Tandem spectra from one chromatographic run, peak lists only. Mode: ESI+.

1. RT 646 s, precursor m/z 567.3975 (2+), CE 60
strong (>30%): 87.0447 89.0602 91.0549 93.0704 121.0649 133.0860
medium (5-30%): 81.0705 85.1017 92.3016 92.3066 95.0496 103.0545 105.0702 117.0699 165.0922 177.1118 289.2534 333.2795

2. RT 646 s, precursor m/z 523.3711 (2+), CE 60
strong (>30%): 89.0602 91.0546 121.0649 133.0859
medium (5-30%): 73.0291 85.1017 87.0445 92.3027 93.0703 95.0496 103.0548 119.0852 147.0800 165.0907 177.1121 333.2788
weak (<5%): 79.0549 105.0703

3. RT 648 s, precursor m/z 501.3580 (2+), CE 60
strong (>30%): 71.0863 89.0602 91.0548 93.0705 121.0650 133.0861
medium (5-30%): 73.0291 85.1017 87.0445 92.3026 95.0497 103.0546 105.0448 147.0805 165.0908 177.1124 333.2766 501.3514

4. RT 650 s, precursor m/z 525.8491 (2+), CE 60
strong (>30%): 73.0292 85.1018 89.0603 865.4763 866.4842
medium (5-30%): 87.0447 91.0547 92.3062 119.0859 121.0654 133.0861 451.2315 569.3146 613.3364 657.3678 813.5319 857.5643 1033.6543

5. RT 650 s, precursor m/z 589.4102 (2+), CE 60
strong (>30%): 89.0603 91.0548 121.0650 133.0859
medium (5-30%): 85.1018 87.0445 93.0704 95.0495 103.0546 105.0700 165.0914 177.1123 289.2523
weak (<5%): 92.3019 117.0700 119.0858 147.0801 333.2789

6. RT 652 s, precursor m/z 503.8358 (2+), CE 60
strong (>30%): 71.0863 85.1018 89.0602 821.4504 822.4521
medium (5-30%): 91.0549 92.3057 93.0703 105.0702 133.0859 495.2600 520.9730 569.3156 613.3372 769.4907 813.5219 989.6302 990.6356

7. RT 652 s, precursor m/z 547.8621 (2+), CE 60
strong (>30%): 89.0603 91.0549 909.5026
medium (5-30%): 85.1019 92.3062 119.0857 121.0647 133.0860 451.2303 613.3392 657.3661 701.3887 745.4131 813.5342 901.5915 910.4961 945.6063 946.6102

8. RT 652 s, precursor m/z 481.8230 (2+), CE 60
strong (>30%): 71.0862 89.0603 777.4243
medium (5-30%): 73.0289 85.1018 91.0549 92.3045 133.0853 177.1123 191.1043 236.0438 313.3211 329.2445 457.6948 725.4690 769.5039 778.4235 945.6149

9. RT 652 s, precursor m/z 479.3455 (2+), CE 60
strong (>30%): 71.0863 85.1018 89.0602 91.0547 95.0497 121.0649 133.0860
medium (5-30%): 73.0293 87.0447 92.3009 92.3064 93.0704 103.0545 105.0703 117.0696 165.0909 177.1137
weak (<5%): 134.0907

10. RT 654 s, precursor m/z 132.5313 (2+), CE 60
strong (>30%): 89.0025 98.0077 100.5104 117.9598
medium (5-30%): 59.9311 88.0048 88.5074 89.5033 90.0012 97.0100 98.5086 99.0064 107.0128 109.5155 115.9643 118.9677 135.9701 140.9756

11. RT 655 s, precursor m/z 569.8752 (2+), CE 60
strong (>30%): 85.1018 89.0602 91.0545 92.3052 133.0859 701.3926 953.5269 954.5239
medium (5-30%): 95.0496 107.0494 121.0649 135.0804 177.1124 451.2289 613.3412 745.4123 789.4460 901.5934

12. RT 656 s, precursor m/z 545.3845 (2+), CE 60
strong (>30%): 87.0445 89.0602 91.0548 95.0498 121.0650 133.0861
medium (5-30%): 85.1018 93.0703 103.0545 147.0804 165.0911 177.1120 289.2518 333.2789 545.3796
weak (<5%): 92.3060 105.0705 117.0697

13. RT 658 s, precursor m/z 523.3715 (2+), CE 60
strong (>30%): 89.0603 91.0547 95.0496 121.0650 133.0860
medium (5-30%): 73.0292 85.1016 87.0446 92.3036 93.0704 103.0547 105.0704 119.0856 147.0807 165.0907 177.1120 289.2524
weak (<5%): 131.0698

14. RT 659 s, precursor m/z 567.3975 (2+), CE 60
strong (>30%): 87.0447 89.0602 91.0547 121.0650 133.0859
medium (5-30%): 85.1018 93.0706 95.0495 103.0547 105.0701 107.0495 119.0857 135.0807 147.0802 165.0912 177.1114 289.2544 333.2783

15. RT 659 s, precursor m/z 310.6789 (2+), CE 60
strong (>30%): 55.0187 55.0551 57.0707 67.0550 69.0706 72.9378 79.0550 81.0706 83.0862 91.0548 92.3011 92.3071 93.0703 95.0860 109.1018 113.9638 119.0854 209.1167

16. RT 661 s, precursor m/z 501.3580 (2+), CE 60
strong (>30%): 71.0863 89.0602 91.0547 121.0649 133.0858
medium (5-30%): 73.0292 85.1017 87.0446 92.3049 93.0703 95.0496 103.0545 165.0912 177.1120 333.2781 501.3516
weak (<5%): 105.0448 117.0704

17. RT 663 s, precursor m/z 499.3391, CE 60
strong (>30%): 499.3351
weak (<5%): 59.0498 67.0547 82.0928 87.0444 119.9599 219.0504 388.7830 460.7737 481.3254

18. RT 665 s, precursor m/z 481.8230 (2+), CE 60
strong (>30%): 71.0864 89.0603 777.4183 778.4316 945.6014
medium (5-30%): 73.0292 84.0814 85.1018 91.0548 121.0652 133.0859 177.1114 329.2453 525.2891 569.3125 613.3470 813.5236 946.6078

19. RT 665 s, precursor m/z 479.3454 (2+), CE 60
strong (>30%): 71.0863 85.1017 89.0602 91.0549 93.0704 95.0495 121.0650 133.0860
medium (5-30%): 73.0292 77.0394 87.0446 92.3011 92.3069 103.0546 165.0908 177.1123 289.2499
weak (<5%): 105.0700

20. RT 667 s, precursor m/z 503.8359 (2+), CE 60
strong (>30%): 71.0863 89.0602 821.4499 822.4411
medium (5-30%): 85.1016 86.0970 87.0445 91.0547 93.0703 121.0646 133.0860 146.0962 525.2900 569.3149 613.3378 813.5261 989.6295 990.6367

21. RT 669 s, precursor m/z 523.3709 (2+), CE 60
strong (>30%): 89.0603 91.0548 95.0497 121.0651 133.0860
medium (5-30%): 73.0292 85.1018 87.0446 92.3054 93.0703 103.0546 107.0495 149.0957 165.0911 177.1119 289.2543 495.8323
weak (<5%): 80.0551

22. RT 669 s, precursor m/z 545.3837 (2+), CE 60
strong (>30%): 89.0603 91.0547 121.0650 133.0859 545.3876
medium (5-30%): 85.1017 87.0447 92.3018 92.3079 93.0703 95.0495 103.0546 105.0703 146.0963 147.0808 165.0911 177.1118 333.2805

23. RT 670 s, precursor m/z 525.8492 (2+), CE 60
strong (>30%): 73.0292 89.0603 91.0547 121.0649 133.0861 865.4763 866.4711
medium (5-30%): 85.1018 87.0447 92.3060 177.1122 569.3109 613.3398 657.3679 701.3945 813.5312 857.5533 901.5895

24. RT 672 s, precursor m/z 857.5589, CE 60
strong (>30%): 857.5606
medium (5-30%): 71.0790 122.9812 287.8564 547.9417

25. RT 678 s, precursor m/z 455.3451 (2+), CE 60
strong (>30%): 89.0603 133.0858
medium (5-30%): 71.0863 73.0291 73.0654 81.0704 85.1018 87.0448 92.3061 177.1128 455.3514
weak (<5%): 80.0552 91.0551 102.0681 155.0986 300.2442 487.6878 715.3391

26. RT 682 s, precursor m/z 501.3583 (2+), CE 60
strong (>30%): 73.0291 89.0603 91.0548 95.0497 121.0647 133.0856
medium (5-30%): 71.0863 85.1019 87.0444 92.3067 93.0702 103.0546 105.0703 107.0860 135.0802 147.0803 165.0905 177.1115

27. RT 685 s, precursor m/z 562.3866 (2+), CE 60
strong (>30%): 92.3036 283.2627
medium (5-30%): 87.0445 89.0602 92.3089 99.0442 102.4995 123.8244 133.0859 192.3943 266.5197 284.2646 291.1891 318.3575 474.4284 719.7416
weak (<5%): 81.0703

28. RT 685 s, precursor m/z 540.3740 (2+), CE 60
strong (>30%): 89.0602 92.3061 283.2627
medium (5-30%): 87.0445 92.3011 99.0442 104.7748 133.0856 135.1176 154.1619 173.3321 213.6864 284.2640 547.8411 641.7299 756.1603 904.7699 977.6514

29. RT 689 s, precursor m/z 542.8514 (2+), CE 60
strong (>30%): 87.0446 283.2629 785.4102
medium (5-30%): 81.0704 85.1018 89.0603 92.3052 95.0860 99.0447 133.0855 219.1123 284.2672 786.4097 829.4341 891.5632 981.5256 1085.1685
weak (<5%): 128.6845

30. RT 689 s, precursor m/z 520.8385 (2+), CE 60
strong (>30%): 283.2626 741.3860
medium (5-30%): 81.0704 89.0603 92.3034 95.0861 99.0444 284.2668 742.3821 785.4095 1023.6378
weak (<5%): 83.0496 83.0863 85.1019 87.0446 786.4183 803.4930 847.5298

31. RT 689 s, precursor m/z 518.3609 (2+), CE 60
strong (>30%): 89.0602 283.2630
medium (5-30%): 73.0291 81.0705 85.1018 87.0445 95.0862 99.0445 111.0442 133.0862 284.2659
weak (<5%): 83.0499 83.0862 92.3011 92.3071 95.0496 155.0701 177.1123

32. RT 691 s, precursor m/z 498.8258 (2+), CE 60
strong (>30%): 283.2632 697.3608
medium (5-30%): 69.0342 71.0863 73.0292 81.0706 85.1020 87.0446 89.0603 92.3037 95.0861 99.0445 284.2650 698.3599 741.3898 742.3831 847.5338 979.6196

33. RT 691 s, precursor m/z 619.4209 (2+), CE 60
strong (>30%): 89.0603 309.2784
medium (5-30%): 87.0446 92.3038 93.0703 95.0858 97.1015 99.0445 109.1015 111.0442 125.0601 133.0860 177.1120 310.2816
weak (<5%): 91.0547 95.0498 121.1011 155.0702

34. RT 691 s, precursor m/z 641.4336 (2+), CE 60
strong (>30%): 89.0603 309.2786
medium (5-30%): 91.0547 92.3040 93.0705 95.0860 97.1019 99.0445 111.0443 133.0859 310.2812
weak (<5%): 95.0496 107.0859 109.1017 121.1016 131.0707 155.0696 177.1125

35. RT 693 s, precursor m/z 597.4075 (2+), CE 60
strong (>30%): 89.0603 309.2785
medium (5-30%): 83.0496 83.0862 87.0446 93.0704 95.0860 99.0445 111.0444 133.0860 310.2819
weak (<5%): 92.3059 97.1016 107.0856 109.1014 121.1012 155.0700 177.1120

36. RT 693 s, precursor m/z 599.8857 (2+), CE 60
strong (>30%): 89.0603 309.2785 873.4612
medium (5-30%): 83.0498 83.0860 87.0446 92.3037 93.0706 95.0860 99.0444 133.0858 310.2812 741.3837 874.4627 917.4668 961.6066 1005.6293 1049.6594

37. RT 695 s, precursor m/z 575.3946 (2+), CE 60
strong (>30%): 89.0603 309.2784
medium (5-30%): 81.0705 83.0499 83.0861 87.0446 91.0549 92.3066 93.0705 95.0861 97.1016 99.0445 107.0858 111.0441 121.1013 133.0860 155.0702 310.2816

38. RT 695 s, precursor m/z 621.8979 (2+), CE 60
strong (>30%): 309.2781 917.4899
medium (5-30%): 87.0447 89.0603 91.0548 92.3071 93.0705 95.0860 99.0444 105.0704 109.1014 133.0855 197.0807 310.2819 785.4041 918.4947 961.5127 1005.6130

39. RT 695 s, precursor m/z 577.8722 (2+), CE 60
strong (>30%): 309.2786 829.4373 830.4386
medium (5-30%): 81.0705 83.0861 89.0603 93.0703 95.0861 99.0445 109.1015 310.2810 697.3580 873.4445 874.4690 917.5736 918.5787 961.6025 1005.6243

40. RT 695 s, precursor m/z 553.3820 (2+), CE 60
strong (>30%): 89.0602 309.2784
medium (5-30%): 79.0549 81.0705 83.0497 83.0862 87.0447 92.3042 93.0705 95.0496 95.0860 97.1017 99.0445 111.0445 121.1014 133.0860 155.0703 310.2820

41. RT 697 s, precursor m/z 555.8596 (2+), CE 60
strong (>30%): 81.0705 89.0602 309.2782 785.4116 786.4126 829.4263
medium (5-30%): 79.0549 83.0861 91.0586 92.3065 93.0703 95.0859 97.1018 99.0444 225.0424 310.2815 917.5778 1093.6681

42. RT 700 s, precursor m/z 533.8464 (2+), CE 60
strong (>30%): 309.2784 741.3867 785.4094
medium (5-30%): 79.0549 81.0706 83.0863 89.0603 93.0704 95.0860 99.0445 310.2828 742.3882 786.4072 829.5202 873.5455 917.5807 1049.6489 1050.6567

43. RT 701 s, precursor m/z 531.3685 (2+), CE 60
strong (>30%): 81.0705 89.0602 309.2784
medium (5-30%): 79.0547 83.0498 83.0860 87.0446 93.0703 95.0859 97.1015 99.0445 111.0442 121.1010 133.0855 135.1170 177.1115 310.2817
weak (<5%): 95.0494

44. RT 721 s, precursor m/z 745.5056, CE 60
strong (>30%): 745.5049
weak (<5%): 59.0502 99.1349 189.1114 506.9337

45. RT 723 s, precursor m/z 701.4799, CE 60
strong (>30%): 701.4776
weak (<5%): 96.9020 134.8509 194.9998 455.4035

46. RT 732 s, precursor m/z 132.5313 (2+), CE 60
strong (>30%): 89.0025 98.0077 100.5104 117.9597
medium (5-30%): 59.9310 88.0048 88.5073 89.5036 90.0012 97.0100 97.5121 98.5087 107.0130 109.5155 112.0180 115.9643 118.9677 135.9701

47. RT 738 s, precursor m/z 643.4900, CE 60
strong (>30%): 643.4915
medium (5-30%): 76.9484 102.8660 211.2402 335.8014

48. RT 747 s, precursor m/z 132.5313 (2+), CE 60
strong (>30%): 89.0025 98.0077 100.5104 117.9597
medium (5-30%): 59.9311 88.0048 88.5071 89.5035 90.0011 97.0100 97.5121 98.5086 99.0060 107.0131 109.5155 115.9643 118.9676 135.9701

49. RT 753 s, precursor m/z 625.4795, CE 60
strong (>30%): 625.4832
medium (5-30%): 151.0140 357.2249 358.6656 471.9645

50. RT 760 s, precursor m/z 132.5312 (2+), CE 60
strong (>30%): 89.0025 98.0077 100.5104 117.9598
medium (5-30%): 59.9310 88.0048 88.5064 89.5042 90.0012 97.0100 97.5121 98.5086 99.0063 107.0129 109.5155 115.9644 118.9677 135.9701

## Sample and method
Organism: Rattus norvegicus
Instrument: Thermo Q Exactive Orbitrap
Sample: dose: 100 mg/kg body weight; time: 2 weeks; health: CCl4-induced liver fibrosis; material: feces; concentration: 100 mg/kg (body weight); sample source: Sily
Project: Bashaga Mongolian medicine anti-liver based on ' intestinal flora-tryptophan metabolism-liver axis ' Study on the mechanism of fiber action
